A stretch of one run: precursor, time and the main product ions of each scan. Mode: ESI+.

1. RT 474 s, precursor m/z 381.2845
MZ, Abund
99.027, 22
132.088, 63
274.889, 87
333.289, 78
358.875, 81
360.008, 100
371.879, 44

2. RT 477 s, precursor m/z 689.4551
MZ, Abund
147.116, 52
175.113, 62
227.208, 65
329.838, 78
336.917, 34
407.322, 56
465.305, 49
473.285, 79
525.423, 55
602.071, 40
667.924, 51
673.567, 57
687.453, 100
687.561, 37

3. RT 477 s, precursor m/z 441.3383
MZ, Abund
268.816, 12
278.805, 79
317.107, 56
326.717, 31
367.980, 100
382.203, 62
403.774, 48
439.297, 53

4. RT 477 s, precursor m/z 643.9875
MZ, Abund
140.067, 72
163.911, 65
274.160, 91
283.255, 79
313.204, 87
316.774, 56
330.996, 83
435.313, 64
482.819, 63
515.735, 100
553.759, 78
630.260, 86
640.490, 77
641.496, 73

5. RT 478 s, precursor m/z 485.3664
MZ, Abund
150.074, 94
203.061, 99
233.178, 70
330.172, 98
350.819, 55
371.053, 72
451.334, 100
482.371, 58
483.368, 55

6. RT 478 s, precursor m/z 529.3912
MZ, Abund
210.147, 100
321.797, 28
481.274, 77
484.763, 67
526.379, 82
527.289, 40
527.326, 44

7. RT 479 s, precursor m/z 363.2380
MZ, Abund
139.008, 85
167.038, 80
184.884, 68
201.865, 77
259.225, 93
273.212, 18
294.933, 53
300.879, 84
359.220, 70
361.178, 54
361.325, 100

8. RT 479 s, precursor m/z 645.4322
MZ, Abund
99.044, 58
162.051, 52
174.098, 58
218.996, 47
235.894, 34
349.763, 49
390.210, 38
393.292, 35
400.227, 42
546.640, 54
611.547, 41
625.410, 33
643.452, 100
643.612, 36

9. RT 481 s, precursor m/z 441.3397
MZ, Abund
173.128, 79
200.031, 54
275.735, 17
288.876, 60
384.701, 45
432.523, 100
433.510, 24
439.343, 71

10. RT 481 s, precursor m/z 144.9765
MZ, Abund
85.980, 5
121.969, 100
144.979, 23

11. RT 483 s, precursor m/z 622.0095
MZ, Abund
233.188, 31
263.125, 35
285.942, 48
287.112, 30
339.299, 26
393.980, 35
415.979, 27
440.747, 35
455.994, 28
476.018, 37
540.014, 100
578.980, 45
619.399, 28
620.412, 27

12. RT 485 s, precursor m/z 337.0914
MZ, Abund
174.948, 19
177.175, 98
205.178, 49
236.873, 100
259.310, 19
276.925, 86
289.874, 88
297.124, 74
302.009, 97
305.084, 65
330.878, 67
335.294, 65

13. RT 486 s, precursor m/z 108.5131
MZ, Abund
99.519, 100
100.556, 27

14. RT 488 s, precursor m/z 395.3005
MZ, Abund
175.148, 62
195.064, 84
326.936, 100
337.818, 70
367.207, 81
377.318, 99

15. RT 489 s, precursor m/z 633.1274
MZ, Abund
158.958, 46
169.053, 48
227.039, 52
277.173, 69
282.099, 52
285.020, 59
373.104, 100
426.099, 69
494.847, 62
500.791, 65
617.157, 49
631.184, 59
631.358, 62
631.471, 46

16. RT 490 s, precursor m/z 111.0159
MZ, Abund
99.513, 75
99.869, 7
100.196, 11
100.509, 30
108.517, 100
108.589, 6
109.512, 22

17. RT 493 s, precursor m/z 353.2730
MZ, Abund
137.059, 27
207.900, 24
264.764, 15
267.167, 26
309.077, 24
313.284, 12
314.874, 7
323.222, 13
326.830, 22
331.303, 100
332.299, 35

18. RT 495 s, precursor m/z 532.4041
MZ, Abund
133.083, 19
194.139, 9
371.278, 100
372.274, 16
434.272, 14
494.873, 7
498.379, 8
511.307, 11
512.738, 11
529.528, 8
530.544, 5

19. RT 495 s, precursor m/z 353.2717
MZ, Abund
224.159, 8
254.116, 16
284.818, 21
312.877, 33
313.286, 41
331.299, 100
333.802, 11
335.814, 8
342.063, 10
343.019, 10
348.811, 24
349.310, 31
353.277, 61

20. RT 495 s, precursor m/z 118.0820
MZ, Abund
118.084, 100

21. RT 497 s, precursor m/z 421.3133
MZ, Abund
242.885, 57
245.262, 19
301.893, 19
369.039, 19
387.007, 20
403.230, 100
418.350, 51
419.123, 85

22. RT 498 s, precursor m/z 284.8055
MZ, Abund
89.057, 100
129.049, 89
148.857, 77
170.033, 76
202.853, 36
210.885, 40
213.125, 60
227.203, 59
238.872, 61
240.916, 61
261.901, 83
262.905, 48
265.887, 49
279.903, 70

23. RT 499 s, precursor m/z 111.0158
MZ, Abund
100.012, 100

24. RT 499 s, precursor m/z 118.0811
MZ, Abund
99.517, 50
106.517, 100

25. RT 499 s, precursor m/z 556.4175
MZ, Abund
107.083, 64
111.078, 100
183.090, 55
192.139, 72
203.179, 91
214.076, 60
284.807, 87
334.282, 57
371.077, 54
379.789, 61
454.217, 71
490.748, 61
494.686, 63
528.680, 76

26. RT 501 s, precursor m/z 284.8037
MZ, Abund
178.962, 4
179.011, 12
196.971, 49
207.172, 5
219.988, 35
222.263, 8
237.218, 16
237.997, 100
242.270, 31
245.877, 21
262.887, 12
281.909, 17

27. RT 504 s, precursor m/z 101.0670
MZ, Abund
100.092, 7
101.070, 100
101.515, 16

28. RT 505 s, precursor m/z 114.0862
MZ, Abund
94.231, 4
114.090, 100

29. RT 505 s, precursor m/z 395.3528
MZ, Abund
101.061, 42
108.988, 32
145.095, 36
160.115, 23
179.178, 34
189.163, 32
190.897, 18
289.128, 31
349.192, 26
376.977, 43
378.733, 18
393.197, 26
393.292, 100
393.697, 17

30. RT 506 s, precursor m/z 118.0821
MZ, Abund
117.067, 12
118.068, 14
118.086, 100

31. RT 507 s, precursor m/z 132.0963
MZ, Abund
86.095, 100
116.969, 48
117.959, 41
120.016, 40
120.145, 6

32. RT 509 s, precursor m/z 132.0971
MZ, Abund
86.095, 100
113.014, 55
120.022, 5
122.834, 7
129.113, 4

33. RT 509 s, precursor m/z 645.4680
MZ, Abund
164.105, 100
238.220, 33
292.989, 57
360.977, 61
443.731, 45
488.283, 47
489.767, 52
587.550, 57
601.918, 26
612.713, 30
626.978, 71
642.344, 41
642.540, 16
643.559, 47

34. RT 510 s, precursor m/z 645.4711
MZ, Abund
113.057, 47
140.970, 62
155.000, 56
166.131, 46
189.009, 71
237.037, 52
293.099, 62
366.087, 45
392.094, 87
527.299, 43
528.169, 47
642.513, 67
643.059, 43
643.463, 100

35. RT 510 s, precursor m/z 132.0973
MZ, Abund
86.095, 45
111.015, 3
132.099, 100

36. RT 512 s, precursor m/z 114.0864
MZ, Abund
102.507, 84
110.514, 100

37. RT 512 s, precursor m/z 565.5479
MZ, Abund
184.900, 26
242.848, 27
281.291, 22
282.279, 100
299.309, 45
309.329, 32
310.304, 39
310.343, 30
311.315, 27
315.187, 25
326.764, 23
327.342, 39
493.672, 21
562.469, 19

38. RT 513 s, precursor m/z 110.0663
MZ, Abund
109.079, 32
110.067, 100

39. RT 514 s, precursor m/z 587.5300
MZ, Abund
184.885, 41
211.165, 17
222.800, 17
225.260, 91
239.969, 62
248.864, 59
259.208, 63
284.843, 59
304.830, 19
420.787, 23
451.338, 41
489.712, 43
585.428, 100

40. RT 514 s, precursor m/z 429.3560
MZ, Abund
90.974, 44
121.033, 56
139.037, 49
229.162, 44
285.811, 47
296.244, 40
300.817, 55
313.853, 56
324.322, 51
341.803, 59
371.167, 73
393.347, 44
411.359, 100
413.380, 47

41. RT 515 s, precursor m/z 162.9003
MZ, Abund
127.975, 100
138.316, 18

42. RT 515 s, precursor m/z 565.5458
MZ, Abund
158.975, 11
281.295, 17
282.279, 46
299.307, 9
301.323, 11
310.308, 100
311.309, 8
327.336, 45
329.343, 8
339.260, 12
367.920, 10
400.886, 9
407.290, 9
523.530, 13

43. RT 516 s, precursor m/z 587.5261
MZ, Abund
185.887, 67
282.258, 73
313.040, 17
340.773, 67
363.168, 74
381.821, 69
408.759, 100
419.723, 51
507.700, 72
563.997, 68
585.431, 81

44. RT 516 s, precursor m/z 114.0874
MZ, Abund
114.073, 28
114.091, 100
114.123, 15
114.324, 6

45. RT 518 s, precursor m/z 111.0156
MZ, Abund
106.009, 100

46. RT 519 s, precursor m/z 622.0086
MZ, Abund
90.976, 80
170.115, 59
190.903, 83
232.920, 72
245.931, 85
274.932, 55
349.971, 65
393.978, 100
414.984, 63
416.001, 65
466.721, 62
477.986, 58
542.817, 68
558.000, 56

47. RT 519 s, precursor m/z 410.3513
MZ, Abund
130.049, 100
131.055, 12
134.011, 10
148.062, 15
196.954, 15
242.077, 14
242.892, 11
244.914, 5
257.249, 10
347.339, 10
391.245, 9
410.357, 90

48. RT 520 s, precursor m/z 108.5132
MZ, Abund
107.966, 48
108.057, 100
108.085, 46

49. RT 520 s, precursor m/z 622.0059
MZ, Abund
124.032, 56
190.895, 41
191.903, 60
254.936, 68
283.828, 51
284.819, 41
289.001, 36
290.924, 100
311.951, 35
331.959, 60
375.939, 35
539.997, 68
559.023, 46
619.537, 38

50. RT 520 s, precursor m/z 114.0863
MZ, Abund
79.054, 100
86.032, 31

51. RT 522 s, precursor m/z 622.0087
MZ, Abund
117.089, 78
182.875, 59
190.904, 67
272.931, 60
295.264, 82
351.956, 82
411.991, 60
454.885, 56
457.198, 73
477.998, 100
540.011, 58
547.776, 60
619.253, 80
619.926, 79

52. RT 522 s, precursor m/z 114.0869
MZ, Abund
101.509, 11
114.090, 100

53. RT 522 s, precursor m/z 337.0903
MZ, Abund
135.004, 19
165.049, 100
198.189, 44
256.263, 91
293.912, 25
300.801, 80
306.964, 23
321.303, 15
329.900, 86
330.913, 38

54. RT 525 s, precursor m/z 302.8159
MZ, Abund
89.056, 21
160.914, 13
162.899, 27
200.095, 12
233.898, 15
249.905, 23
256.893, 27
261.896, 100
274.923, 5
277.923, 15
279.922, 18
284.814, 13
301.134, 14
301.164, 10

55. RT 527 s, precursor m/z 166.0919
MZ, Abund
124.085, 17
138.101, 23
149.083, 20
150.084, 29
166.095, 100

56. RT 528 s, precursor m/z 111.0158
MZ, Abund
92.944, 57
97.008, 100
98.011, 68
111.019, 8

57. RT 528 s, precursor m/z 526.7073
MZ, Abund
111.066, 21
119.047, 16
190.902, 100
208.914, 23
247.145, 18
259.963, 16
271.125, 15
290.832, 16
297.978, 15
310.880, 14
329.206, 19
342.771, 14
376.806, 14
418.786, 17

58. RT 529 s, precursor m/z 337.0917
MZ, Abund
154.101, 72
198.861, 97
208.904, 81
240.226, 70
257.004, 100
262.078, 87
310.814, 94
331.889, 56

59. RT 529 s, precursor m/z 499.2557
MZ, Abund
138.978, 42
263.051, 56
284.818, 100
302.816, 47
304.817, 36
330.120, 48
330.799, 36
350.792, 36
455.776, 45
464.940, 57
481.101, 58
495.151, 38
496.334, 49
497.377, 74

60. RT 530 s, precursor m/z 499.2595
MZ, Abund
124.088, 62
133.978, 44
190.901, 34
224.990, 33
242.852, 57
280.241, 62
284.812, 100
285.819, 46
303.817, 27
311.106, 40
313.284, 37
324.822, 23
340.028, 44
497.389, 55

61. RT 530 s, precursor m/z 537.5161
MZ, Abund
198.855, 4
223.061, 4
281.294, 16
282.277, 100
282.344, 5
283.284, 15
299.304, 22
300.317, 5
302.309, 7
302.806, 4
320.970, 4
375.011, 3
499.265, 4
517.944, 4

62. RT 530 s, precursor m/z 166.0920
MZ, Abund
110.577, 19
110.597, 19
112.711, 20
124.084, 100

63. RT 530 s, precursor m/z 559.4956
MZ, Abund
162.900, 41
167.093, 100
203.058, 65
220.863, 46
256.138, 83
261.088, 50
345.768, 91
352.800, 64
402.700, 47
442.124, 44
493.431, 55
499.302, 71
500.260, 65
557.427, 67

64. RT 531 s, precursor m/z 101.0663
MZ, Abund
100.074, 15
101.070, 100
101.106, 11

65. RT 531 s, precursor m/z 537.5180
MZ, Abund
281.296, 18
282.279, 100
283.281, 16
299.303, 17

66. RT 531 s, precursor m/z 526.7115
MZ, Abund
190.900, 100
209.911, 23
221.149, 10
278.805, 10
290.776, 10
290.977, 29
308.831, 17
320.766, 11
327.199, 12
392.881, 13
414.807, 20
483.719, 10
504.879, 17
524.432, 17

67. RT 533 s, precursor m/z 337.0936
MZ, Abund
109.007, 24
136.039, 77
169.080, 74
175.109, 57
218.866, 76
282.926, 100
302.799, 93
321.317, 44
335.207, 85

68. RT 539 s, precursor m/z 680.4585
MZ, Abund
284.809, 13
327.084, 24
383.136, 16
384.146, 17
439.201, 37
440.210, 29
495.265, 71
496.271, 26
551.323, 62
552.328, 24
607.398, 16
608.404, 14
663.452, 100
664.450, 45

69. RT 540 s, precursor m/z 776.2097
MZ, Abund
110.078, 29
227.040, 27
255.157, 21
268.981, 28
285.009, 24
297.082, 56
299.061, 39
355.072, 100
359.026, 39
371.105, 81
372.090, 22
445.137, 30
446.124, 24
749.478, 26

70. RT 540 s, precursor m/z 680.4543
MZ, Abund
95.084, 18
117.093, 25
208.918, 22
258.885, 22
383.142, 71
405.209, 18
439.199, 52
495.269, 81
496.274, 34
551.330, 67
607.388, 63
663.446, 100
663.499, 31
664.451, 76

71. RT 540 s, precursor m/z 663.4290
MZ, Abund
105.004, 15
327.073, 33
342.786, 11
361.236, 7
383.139, 20
438.834, 9
439.208, 26
440.212, 9
495.265, 100
496.266, 11
497.273, 18
551.331, 45
552.332, 10
607.385, 33

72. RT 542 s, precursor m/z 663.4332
MZ, Abund
117.092, 27
227.198, 17
284.813, 23
319.246, 21
327.089, 20
384.154, 24
439.199, 100
440.208, 39
495.267, 76
496.258, 29
499.041, 20
551.324, 42
553.363, 17
611.366, 26

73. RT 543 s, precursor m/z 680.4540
MZ, Abund
208.916, 23
218.942, 21
290.826, 26
327.075, 37
383.153, 40
439.202, 73
495.266, 75
496.263, 34
551.319, 47
607.390, 61
608.401, 19
663.455, 92
664.450, 100
665.439, 19

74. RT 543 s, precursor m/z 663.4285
MZ, Abund
175.128, 27
291.219, 44
313.188, 30
327.083, 39
328.077, 36
383.137, 63
426.294, 24
439.211, 53
440.211, 25
495.268, 100
496.271, 24
551.319, 27
626.920, 30
644.977, 25

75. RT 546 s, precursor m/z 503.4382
MZ, Abund
272.887, 40
297.135, 100
300.817, 40
301.079, 67
343.696, 13
366.141, 59
388.222, 54
424.802, 40
470.942, 44
487.801, 34
501.375, 57

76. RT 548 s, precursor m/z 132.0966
MZ, Abund
86.093, 100
86.117, 32
87.103, 31
111.048, 32

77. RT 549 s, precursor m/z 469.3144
MZ, Abund
173.021, 57
176.086, 53
184.887, 48
261.102, 42
283.176, 43
300.135, 11
318.972, 42
329.172, 100
343.122, 31
344.836, 53
384.979, 52
421.787, 58
467.223, 31

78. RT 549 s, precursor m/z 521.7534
MZ, Abund
156.888, 7
158.958, 24
188.900, 9
190.902, 98
191.905, 37
194.803, 5
208.913, 100
288.829, 9
290.825, 53
354.977, 24
365.130, 32
441.350, 21

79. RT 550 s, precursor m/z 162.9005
MZ, Abund
162.017, 30
162.063, 31
162.099, 29
163.061, 56
163.098, 100
163.124, 25

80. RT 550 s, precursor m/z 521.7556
MZ, Abund
185.041, 10
185.111, 12
190.900, 100
197.009, 15
208.912, 23
210.910, 13
240.885, 11
270.316, 12
292.836, 12
308.830, 20
309.841, 12
447.694, 11
496.980, 16
519.391, 11

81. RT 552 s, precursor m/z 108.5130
MZ, Abund
76.197, 22
93.043, 100
93.408, 19
100.507, 86

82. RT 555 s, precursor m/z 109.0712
MZ, Abund
91.939, 23
98.072, 3
109.074, 100

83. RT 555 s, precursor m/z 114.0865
MZ, Abund
108.947, 10
114.089, 100

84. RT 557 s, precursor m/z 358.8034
MZ, Abund
132.986, 13
190.902, 100
208.911, 49
240.975, 28
242.843, 17
340.278, 5
357.223, 28

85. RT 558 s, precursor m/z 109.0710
MZ, Abund
99.510, 100

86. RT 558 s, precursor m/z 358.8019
MZ, Abund
190.900, 82
190.945, 20
218.092, 69
269.173, 46
313.178, 30
316.128, 35
357.164, 69
357.223, 100

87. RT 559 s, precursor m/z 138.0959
MZ, Abund
137.085, 21
137.102, 38
138.104, 100

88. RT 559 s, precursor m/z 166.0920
MZ, Abund
99.054, 61
124.085, 100
125.069, 89
125.091, 100
137.105, 87
148.085, 66

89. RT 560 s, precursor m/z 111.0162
MZ, Abund
90.509, 91
98.005, 100
99.509, 80
100.508, 68
108.516, 48
109.512, 76

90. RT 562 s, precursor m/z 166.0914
MZ, Abund
124.093, 69
125.086, 66
126.066, 94
149.080, 100

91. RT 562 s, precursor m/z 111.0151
MZ, Abund
92.961, 100
98.005, 77
98.957, 63

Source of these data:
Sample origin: Homo sapiens
Acquired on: maXis
Sample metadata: extract: ethanol-water 1:1; method: C18 reverse phase, ESI positive, maXis; clinical group: healthy; material: facial skin swab
Title: Shiseido skin samples
Keywords: skin, beauty products
Repository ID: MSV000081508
